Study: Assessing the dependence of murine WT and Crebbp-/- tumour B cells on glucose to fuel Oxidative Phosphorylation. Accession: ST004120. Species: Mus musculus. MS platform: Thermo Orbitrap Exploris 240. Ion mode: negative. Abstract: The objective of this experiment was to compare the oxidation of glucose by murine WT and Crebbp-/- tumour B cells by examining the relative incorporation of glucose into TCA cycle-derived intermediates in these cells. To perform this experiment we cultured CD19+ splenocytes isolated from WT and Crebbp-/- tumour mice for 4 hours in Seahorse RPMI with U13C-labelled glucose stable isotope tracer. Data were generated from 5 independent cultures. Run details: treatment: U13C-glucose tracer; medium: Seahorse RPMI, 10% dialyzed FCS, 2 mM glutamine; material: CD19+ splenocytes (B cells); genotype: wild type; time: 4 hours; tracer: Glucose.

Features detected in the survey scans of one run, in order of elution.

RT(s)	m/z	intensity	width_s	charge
920	140.025	5.3e4	66	-
920	758.091	4.4e4	6	-
921	74.025	1.4e5	7	-
921	878.707	9.5e4	9	-
921	134.986	5.8e4	13	-
921	853.708	4.4e4	6	-
922	808.060	1.2e5	6	-
922	724.086	9.6e4	6	-
923	620.784	3.6e5	6	-
923	673.766	2.9e5	7	-
923	116.929	1.7e5	4	-
923	688.764	1.4e5	4	-
923	843.381	1.1e5	6	-
923	794.728	1.1e5	6	-
923	737.416	1.0e5	5	-
923	865.371	9.8e4	5	-
923	822.721	8.5e4	6	-
923	768.738	7.8e4	7	-
923	821.720	7.5e4	6	-
923	674.267	5.9e4	5	-
923	640.793	3.6e4	6	-
924	81.046	4.7e5	50	-
924	567.801	3.0e5	6	-
924	726.748	2.8e5	7	1
924	640.779	2.5e5	6	1
924	693.761	2.3e5	6	-
924	779.730	2.0e5	5	-
924	587.797	2.0e5	6	-
924	746.743	1.9e5	6	-
924	832.712	1.8e5	6	-
924	662.775	1.4e5	7	-
924	799.725	1.3e5	6	1
924	461.837	1.3e5	6	-
924	759.407	1.2e5	5	-
924	609.792	9.6e4	6	-
924	715.756	8.2e4	6	1
924	885.694	7.7e4	5	-
924	704.766	7.5e4	4	-
924	712.753	7.2e4	5	-
924	534.815	7.0e4	5	-
924	810.731	6.6e4	6	-
924	621.285	6.3e4	6	-
924	564.792	6.3e4	5	-
924	777.757	4.9e4	5	-
924	730.100	4.4e4	4	-
924	375.869	6.0e5	6	-
924	840.699	4.6e5	6	-
924	734.735	3.2e5	6	-
924	681.752	2.1e5	5	-
924	648.766	1.7e5	5	-
924	787.717	1.6e5	4	-
924	701.748	1.5e5	4	-
924	754.730	1.2e5	4	-
924	757.748	8.7e4	6	-
924	617.778	7.6e4	6	-
924	818.716	6.5e4	5	-
924	651.783	6.5e4	5	-
924	376.371	6.4e4	4	-
924	668.763	5.5e4	6	-
924	829.707	5.2e4	4	3
925	95.986	7.1e5	5	-
925	355.873	6.1e5	6	1
925	456.834	5.6e5	7	-
925	628.770	5.5e5	6	-
925	522.806	4.5e5	7	-
925	562.799	2.7e5	7	-
925	636.757	1.6e5	5	-
925	575.788	1.5e5	5	-
925	595.784	1.5e5	5	-
925	689.740	1.4e5	4	-
925	500.824	1.2e5	6	-
925	670.762	1.1e5	4	-
925	742.722	1.0e5	4	-
925	656.753	9.7e4	4	-
925	795.704	9.2e4	4	-
925	709.734	9.1e4	4	-
925	409.356	8.5e4	5	-
925	342.883	8.4e4	6	-
925	302.891	7.6e4	7	-
925	418.839	6.6e4	7	-
925	356.374	5.1e4	7	-
925	606.788	4.0e4	5	-
926	363.860	3.5e5	5	-
926	644.744	2.9e5	5	-
926	383.856	2.7e5	6	-
926	856.673	2.5e5	5	-
926	750.709	1.9e5	6	-
926	469.824	1.3e5	5	-
926	583.775	1.0e5	4	-
926	697.727	8.4e4	4	-
926	364.858	5.8e4	4	-
926	684.737	5.4e4	4	-
926	664.739	5.3e4	4	-
926	417.343	5.0e4	4	-
926	625.766	4.5e4	4	-
926	394.860	4.2e4	6	-
926	328.888	3.8e4	8	-
927	538.780	3.7e5	6	-
927	424.829	3.6e5	6	1
927	371.846	2.2e5	5	1
